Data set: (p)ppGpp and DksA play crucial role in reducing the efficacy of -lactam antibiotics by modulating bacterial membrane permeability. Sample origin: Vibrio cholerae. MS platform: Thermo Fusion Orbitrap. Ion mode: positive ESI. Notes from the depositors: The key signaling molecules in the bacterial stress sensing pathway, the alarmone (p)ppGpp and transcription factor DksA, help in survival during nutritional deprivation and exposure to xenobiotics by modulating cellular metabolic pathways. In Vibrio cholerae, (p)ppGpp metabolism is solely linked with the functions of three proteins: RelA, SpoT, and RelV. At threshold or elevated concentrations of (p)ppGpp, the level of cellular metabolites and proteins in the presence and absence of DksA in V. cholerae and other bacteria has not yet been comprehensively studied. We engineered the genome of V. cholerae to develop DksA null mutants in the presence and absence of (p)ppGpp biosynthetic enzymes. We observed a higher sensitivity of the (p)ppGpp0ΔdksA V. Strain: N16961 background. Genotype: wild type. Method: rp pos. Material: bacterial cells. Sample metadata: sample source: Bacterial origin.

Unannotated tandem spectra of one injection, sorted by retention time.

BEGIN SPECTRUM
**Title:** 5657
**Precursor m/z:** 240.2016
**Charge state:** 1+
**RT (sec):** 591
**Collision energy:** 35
m/z (Th)	Abundance
54.937	37
57.070	38
93.088	36
123.109	45
149.976	51
149.996	53
150.896	41
240.203	100
END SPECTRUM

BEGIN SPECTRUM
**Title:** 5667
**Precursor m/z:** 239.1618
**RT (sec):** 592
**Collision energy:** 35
m/z (Th)	Abundance
57.070	10
67.055	9
69.073	8
71.050	11
80.948	13
81.070	10
93.070	10
95.086	12
105.071	9
109.102	11
110.939	9
119.086	13
123.117	10
193.159	10
221.118	10
224.117	8
239.163	100
END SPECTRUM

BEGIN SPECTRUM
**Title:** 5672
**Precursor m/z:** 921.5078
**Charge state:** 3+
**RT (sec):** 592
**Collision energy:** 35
m/z (Th)	Abundance
82.210	8
84.045	8
84.081	9
86.097	51
102.055	27
104.053	9
120.081	10
129.103	10
157.134	10
160.043	15
185.130	8
219.114	14
227.177	8
289.087	69
298.214	13
332.199	13
374.176	31
384.161	8
402.172	89
403.173	15
447.207	8
462.663	8
473.209	100
474.211	18
586.294	45
587.297	12
699.380	17
1464.300	8
END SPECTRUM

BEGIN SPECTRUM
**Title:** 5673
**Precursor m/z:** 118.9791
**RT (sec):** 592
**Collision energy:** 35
m/z (Th)	Abundance
59.049	77
72.045	100
72.081	64
91.055	54
END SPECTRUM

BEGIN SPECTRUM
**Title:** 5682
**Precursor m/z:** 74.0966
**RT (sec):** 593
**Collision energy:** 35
m/z (Th)	Abundance
55.303	3
57.004	3
65.009	3
74.097	100
END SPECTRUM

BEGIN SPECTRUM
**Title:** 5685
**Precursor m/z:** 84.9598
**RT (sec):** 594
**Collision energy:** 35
m/z (Th)	Abundance
66.469	95
70.440	100
71.940	95
79.826	94
END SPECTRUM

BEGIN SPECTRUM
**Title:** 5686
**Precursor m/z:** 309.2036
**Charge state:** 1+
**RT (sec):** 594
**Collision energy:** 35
m/z (Th)	Abundance
66.004	5
69.977	4
77.068	4
80.948	4
96.913	4
135.875	4
232.835	5
309.205	100
END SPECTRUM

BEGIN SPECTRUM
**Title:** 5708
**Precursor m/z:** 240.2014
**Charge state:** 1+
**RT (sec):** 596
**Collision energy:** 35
m/z (Th)	Abundance
50.914	32
55.963	30
57.070	60
63.968	33
67.055	44
109.102	60
110.105	44
134.105	36
137.097	53
138.100	100
149.996	29
155.867	35
162.116	31
168.885	43
178.837	36
224.934	40
240.202	85
END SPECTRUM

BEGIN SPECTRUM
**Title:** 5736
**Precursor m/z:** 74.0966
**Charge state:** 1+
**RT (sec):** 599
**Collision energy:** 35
m/z (Th)	Abundance
52.383	3
59.172	2
63.174	3
74.097	100
END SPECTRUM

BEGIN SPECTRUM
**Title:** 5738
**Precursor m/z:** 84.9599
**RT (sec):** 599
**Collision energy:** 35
m/z (Th)	Abundance
52.553	100
53.260	87
54.603	75
59.190	87
61.555	80
62.755	70
END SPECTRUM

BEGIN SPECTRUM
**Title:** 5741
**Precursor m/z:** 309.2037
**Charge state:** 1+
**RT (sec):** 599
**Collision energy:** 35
m/z (Th)	Abundance
55.055	4
57.965	3
72.045	11
80.948	5
84.960	5
85.029	5
88.899	4
132.075	4
175.113	3
243.754	3
292.201	4
309.205	100
END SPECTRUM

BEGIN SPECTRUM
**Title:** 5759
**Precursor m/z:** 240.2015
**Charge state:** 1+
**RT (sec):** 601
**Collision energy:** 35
m/z (Th)	Abundance
108.141	32
134.908	32
149.098	30
149.987	31
149.999	36
156.063	29
237.881	30
240.202	100
END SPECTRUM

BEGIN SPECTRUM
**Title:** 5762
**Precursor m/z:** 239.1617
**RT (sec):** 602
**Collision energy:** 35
m/z (Th)	Abundance
51.957	8
57.070	10
67.055	12
75.072	8
80.948	9
81.070	11
84.960	9
91.055	10
95.049	10
95.053	8
95.086	12
107.086	10
109.102	17
137.097	14
217.812	9
225.062	8
239.163	100
END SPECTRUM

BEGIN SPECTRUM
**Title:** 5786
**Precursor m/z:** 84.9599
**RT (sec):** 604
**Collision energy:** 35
m/z (Th)	Abundance
54.259	84
58.250	100
61.795	88
64.588	90
70.392	82
75.209	82
77.380	95
END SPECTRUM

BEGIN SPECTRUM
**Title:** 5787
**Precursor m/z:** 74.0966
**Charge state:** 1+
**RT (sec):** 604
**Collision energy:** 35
m/z (Th)	Abundance
51.047	3
53.420	3
55.783	3
55.951	3
62.180	3
74.097	100
END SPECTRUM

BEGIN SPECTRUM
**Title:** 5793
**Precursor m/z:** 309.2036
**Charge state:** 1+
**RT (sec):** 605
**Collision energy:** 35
m/z (Th)	Abundance
69.070	5
84.960	6
149.961	4
149.994	5
150.004	5
152.090	4
241.927	5
247.224	4
267.774	6
271.057	6
309.205	100
END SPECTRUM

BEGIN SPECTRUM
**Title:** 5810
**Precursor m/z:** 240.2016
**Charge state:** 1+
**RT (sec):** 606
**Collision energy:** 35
m/z (Th)	Abundance
89.900	50
119.086	50
135.989	50
149.968	57
149.999	69
150.009	39
150.011	43
185.202	50
233.107	45
240.204	100
END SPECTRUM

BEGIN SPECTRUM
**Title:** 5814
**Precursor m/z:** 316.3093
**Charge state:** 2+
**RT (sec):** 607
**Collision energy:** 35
m/z (Th)	Abundance
58.066	75
59.069	3
84.081	2
100.112	3
140.144	30
141.147	2
142.159	2
316.310	28
321.278	4
377.340	4
394.367	4
433.402	4
436.414	6
450.431	8
451.433	2
492.477	100
493.480	30
END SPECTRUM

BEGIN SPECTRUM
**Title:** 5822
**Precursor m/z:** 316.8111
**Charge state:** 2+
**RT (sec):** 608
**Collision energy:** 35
m/z (Th)	Abundance
58.066	81
59.069	3
81.070	2
83.086	2
84.081	2
100.112	2
132.995	2
140.144	33
141.147	3
145.035	10
163.046	4
176.985	6
239.199	3
285.193	7
316.812	14
321.277	3
338.303	2
377.341	6
394.366	4
433.402	4
436.413	6
437.417	2
450.430	9
451.433	3
492.477	100
493.480	34
494.484	6
END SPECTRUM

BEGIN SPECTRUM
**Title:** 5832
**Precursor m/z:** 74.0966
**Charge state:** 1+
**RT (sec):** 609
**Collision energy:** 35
m/z (Th)	Abundance
73.893	2
74.060	8
74.097	100
74.205	2
END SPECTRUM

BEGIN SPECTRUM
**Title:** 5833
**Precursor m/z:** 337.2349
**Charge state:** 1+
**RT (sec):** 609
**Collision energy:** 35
m/z (Th)	Abundance
66.088	2
121.101	3
254.315	3
301.904	3
308.901	5
309.901	3
334.756	2
337.236	100
END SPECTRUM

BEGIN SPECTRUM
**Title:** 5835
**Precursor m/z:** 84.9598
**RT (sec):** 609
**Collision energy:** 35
m/z (Th)	Abundance
62.305	88
66.386	100
END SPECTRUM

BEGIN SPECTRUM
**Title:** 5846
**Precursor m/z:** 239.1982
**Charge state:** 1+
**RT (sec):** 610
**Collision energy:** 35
m/z (Th)	Abundance
61.069	6
91.055	14
95.086	10
109.102	7
119.086	12
123.081	6
134.025	5
137.097	7
225.062	5
239.199	100
END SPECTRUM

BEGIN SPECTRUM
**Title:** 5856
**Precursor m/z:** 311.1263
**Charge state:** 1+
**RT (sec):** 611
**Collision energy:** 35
m/z (Th)	Abundance
55.055	3
57.034	2
67.055	2
69.070	3
81.070	2
135.045	2
135.117	2
142.939	73
161.097	2
209.117	2
219.175	2
220.179	2
237.114	2
248.173	2
311.128	100
END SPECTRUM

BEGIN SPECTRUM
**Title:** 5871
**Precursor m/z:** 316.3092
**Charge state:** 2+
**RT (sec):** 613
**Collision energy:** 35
m/z (Th)	Abundance
58.066	76
67.400	4
70.353	3
73.952	3
75.998	4
88.974	3
89.405	3
89.656	3
89.919	4
100.883	4
103.473	4
110.164	4
120.852	4
140.144	29
173.534	8
176.985	4
255.378	4
316.309	28
384.694	4
394.367	5
436.414	6
437.745	4
447.245	4
450.429	8
468.901	4
492.477	100
492.519	5
493.480	24
END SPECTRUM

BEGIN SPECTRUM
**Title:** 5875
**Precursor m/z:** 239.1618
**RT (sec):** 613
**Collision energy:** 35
m/z (Th)	Abundance
74.055	11
75.044	12
81.070	16
95.086	12
142.077	12
156.841	13
189.793	12
239.163	100
END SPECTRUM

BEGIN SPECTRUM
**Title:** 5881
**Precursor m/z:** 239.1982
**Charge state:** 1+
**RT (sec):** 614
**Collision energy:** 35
m/z (Th)	Abundance
52.899	8
55.055	6
57.070	6
59.947	6
60.924	7
81.070	9
115.974	7
121.839	7
139.008	6
173.873	6
177.079	7
179.216	6
212.049	7
233.754	6
239.199	100
END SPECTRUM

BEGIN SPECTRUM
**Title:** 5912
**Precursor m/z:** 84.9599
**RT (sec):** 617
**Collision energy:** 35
m/z (Th)	Abundance
58.250	72
60.833	77
64.308	100
66.923	72
70.545	72
80.826	75
END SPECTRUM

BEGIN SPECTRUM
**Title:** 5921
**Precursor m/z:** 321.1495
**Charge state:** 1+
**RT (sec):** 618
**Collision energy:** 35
m/z (Th)	Abundance
99.934	66
118.061	64
149.024	100
175.092	56
192.893	64
218.075	74
275.202	77
END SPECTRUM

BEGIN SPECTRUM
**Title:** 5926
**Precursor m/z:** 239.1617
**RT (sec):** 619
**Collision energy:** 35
m/z (Th)	Abundance
67.055	14
81.070	7
93.070	9
95.086	11
173.200	10
219.788	8
239.163	100
END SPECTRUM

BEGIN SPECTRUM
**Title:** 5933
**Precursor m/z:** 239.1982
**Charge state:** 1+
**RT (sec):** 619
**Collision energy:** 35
m/z (Th)	Abundance
57.070	11
81.070	6
91.055	5
95.086	8
215.196	6
233.016	6
239.199	100
END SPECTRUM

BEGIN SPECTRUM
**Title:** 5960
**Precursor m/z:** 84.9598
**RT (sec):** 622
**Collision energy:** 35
m/z (Th)	Abundance
59.595	94
62.441	90
63.332	100
69.173	100
80.573	87
END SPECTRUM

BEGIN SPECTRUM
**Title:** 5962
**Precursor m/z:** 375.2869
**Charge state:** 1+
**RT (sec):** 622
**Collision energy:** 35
m/z (Th)	Abundance
55.074	9
57.070	24
67.055	11
123.977	9
149.128	8
195.946	12
213.957	31
287.195	11
309.931	10
329.179	18
343.133	25
359.405	9
375.288	100
END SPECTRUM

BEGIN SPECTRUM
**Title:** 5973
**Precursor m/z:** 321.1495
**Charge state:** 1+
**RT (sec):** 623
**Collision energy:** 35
m/z (Th)	Abundance
81.070	56
93.074	50
93.920	59
103.971	58
126.030	53
149.024	63
321.149	100
END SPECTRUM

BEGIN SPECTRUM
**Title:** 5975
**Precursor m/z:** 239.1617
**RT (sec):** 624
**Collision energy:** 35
m/z (Th)	Abundance
57.070	8
61.922	8
65.883	8
67.055	13
81.070	12
95.086	13
239.163	100
END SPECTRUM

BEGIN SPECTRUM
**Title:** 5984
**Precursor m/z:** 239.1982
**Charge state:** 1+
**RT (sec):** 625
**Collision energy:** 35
m/z (Th)	Abundance
68.063	5
69.070	5
81.070	6
85.029	5
95.086	8
113.855	5
173.959	5
239.199	100
END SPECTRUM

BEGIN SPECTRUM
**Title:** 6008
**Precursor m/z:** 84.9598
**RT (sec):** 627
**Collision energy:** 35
m/z (Th)	Abundance
52.960	88
55.838	100
58.292	79
59.217	82
61.729	98
64.512	90
END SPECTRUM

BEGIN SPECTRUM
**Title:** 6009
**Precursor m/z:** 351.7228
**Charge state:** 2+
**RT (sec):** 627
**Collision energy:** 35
m/z (Th)	Abundance
50.791	16
54.514	15
57.070	15
58.065	25
69.420	13
71.523	13
74.097	51
89.060	32
92.263	12
93.530	12
109.102	13
133.087	17
136.932	60
144.865	14
150.765	13
154.942	54
172.302	14
172.953	18
173.537	43
181.957	12
195.124	26
210.968	34
229.543	13
335.281	23
449.200	100
463.215	16
492.479	13
659.397	41
END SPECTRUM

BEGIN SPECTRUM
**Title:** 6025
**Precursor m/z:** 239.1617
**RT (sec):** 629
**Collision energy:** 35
m/z (Th)	Abundance
57.070	13
77.967	8
81.070	11
95.086	12
96.920	10
109.102	9
206.766	10
209.004	11
239.163	100
END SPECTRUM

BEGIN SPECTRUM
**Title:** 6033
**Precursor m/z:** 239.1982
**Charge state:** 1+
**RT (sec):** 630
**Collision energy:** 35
m/z (Th)	Abundance
70.949	7
89.093	6
95.086	12
109.102	7
119.086	8
136.928	6
140.833	7
171.017	6
239.199	100
END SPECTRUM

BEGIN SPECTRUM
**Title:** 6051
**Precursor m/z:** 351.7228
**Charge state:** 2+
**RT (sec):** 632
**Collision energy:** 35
m/z (Th)	Abundance
71.086	8
74.097	14
85.102	15
89.060	21
120.004	9
133.086	15
136.932	62
154.942	38
172.953	19
192.958	19
197.984	11
210.969	36
228.979	17
333.906	8
335.281	29
340.769	8
375.166	8
421.167	16
431.160	8
431.190	23
449.200	100
450.203	17
467.210	9
480.970	8
621.697	8
659.402	45
660.401	16
679.803	9
END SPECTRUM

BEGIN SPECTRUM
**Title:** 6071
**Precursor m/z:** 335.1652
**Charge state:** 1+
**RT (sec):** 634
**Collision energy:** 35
m/z (Th)	Abundance
57.070	83
66.026	51
84.883	44
89.060	100
169.854	50
335.166	69
END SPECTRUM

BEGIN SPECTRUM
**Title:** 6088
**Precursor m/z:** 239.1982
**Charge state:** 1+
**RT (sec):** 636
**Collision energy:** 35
m/z (Th)	Abundance
57.070	9
67.055	11
81.070	13
100.090	7
109.102	8
111.912	8
125.933	7
239.199	100
END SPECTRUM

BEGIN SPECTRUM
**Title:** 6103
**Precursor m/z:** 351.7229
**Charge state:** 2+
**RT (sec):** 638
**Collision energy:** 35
m/z (Th)	Abundance
56.284	6
61.852	5
67.119	6
74.097	9
136.932	54
154.943	47
158.385	6
168.431	6
172.953	24
184.578	5
192.958	23
210.969	38
228.980	15
257.482	5
375.163	10
421.170	14
431.189	27
432.190	9
449.200	100
450.203	20
463.215	12
492.815	6
532.187	6
564.002	6
575.126	7
656.474	7
659.401	41
660.403	18
END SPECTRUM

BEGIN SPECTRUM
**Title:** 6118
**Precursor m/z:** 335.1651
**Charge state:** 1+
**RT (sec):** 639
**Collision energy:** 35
m/z (Th)	Abundance
50.031	73
67.055	100
72.887	61
81.070	93
85.089	59
86.912	55
109.102	62
109.913	56
110.929	56
113.894	58
129.948	56
189.129	85
END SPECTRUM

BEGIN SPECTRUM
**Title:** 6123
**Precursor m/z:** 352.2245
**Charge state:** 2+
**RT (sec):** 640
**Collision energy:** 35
m/z (Th)	Abundance
57.070	5
71.926	5
74.097	6
77.305	6
94.179	5
109.102	5
122.858	6
136.932	66
139.431	5
154.942	62
172.953	19
192.958	18
197.985	9
210.969	39
224.985	6
228.979	16
236.813	6
263.350	5
307.389	5
313.205	6
421.167	13
431.188	30
432.192	7
449.199	100
450.204	29
508.642	6
659.398	44
660.402	14
END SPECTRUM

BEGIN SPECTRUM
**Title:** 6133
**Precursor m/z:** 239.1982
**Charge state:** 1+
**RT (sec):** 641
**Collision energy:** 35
m/z (Th)	Abundance
67.000	7
72.900	6
81.070	12
85.028	7
113.060	17
165.116	7
211.865	8
239.199	100
END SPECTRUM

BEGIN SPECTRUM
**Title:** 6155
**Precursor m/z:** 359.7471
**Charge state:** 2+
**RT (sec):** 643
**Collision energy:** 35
m/z (Th)	Abundance
57.070	30
69.070	14
71.086	30
81.070	19
85.102	19
95.086	28
156.975	57
174.986	15
182.007	100
194.991	34
200.018	52
213.002	23
220.023	14
238.034	35
349.164	17
367.174	23
385.186	17
405.190	21
420.237	16
423.201	29
451.233	36
476.264	51
477.267	19
523.474	16
643.422	68
644.424	38
661.433	23
662.435	16
END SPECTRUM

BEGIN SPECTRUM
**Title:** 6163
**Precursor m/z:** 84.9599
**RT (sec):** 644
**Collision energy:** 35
m/z (Th)	Abundance
59.195	88
60.334	90
64.496	100
67.024	89
68.237	82
70.420	86
76.785	92
END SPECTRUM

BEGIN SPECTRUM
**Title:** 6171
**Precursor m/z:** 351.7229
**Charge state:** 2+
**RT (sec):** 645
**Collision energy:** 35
m/z (Th)	Abundance
71.086	4
74.097	4
81.070	5
133.588	4
133.739	4
136.932	63
154.942	53
168.958	5
172.953	23
179.974	5
192.958	21
197.985	6
210.969	42
228.980	13
237.154	4
313.206	7
375.162	8
393.172	5
421.167	16
431.188	31
432.193	5
449.200	100
450.202	21
463.214	7
467.211	4
523.476	4
659.399	36
660.402	17
END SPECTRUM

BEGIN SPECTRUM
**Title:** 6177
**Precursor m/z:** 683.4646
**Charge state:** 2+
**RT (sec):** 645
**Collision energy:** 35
m/z (Th)	Abundance
57.070	4
69.070	3
71.086	9
81.070	7
83.086	5
85.102	7
95.086	13
109.102	6
123.117	4
290.935	18
308.946	8
315.967	3
333.979	5
346.962	4
449.200	13
501.135	11
523.475	100
524.478	23
529.167	14
544.177	14
554.201	5
557.162	3
572.209	22
585.193	5
615.251	4
683.466	9
800.416	4
843.462	14
END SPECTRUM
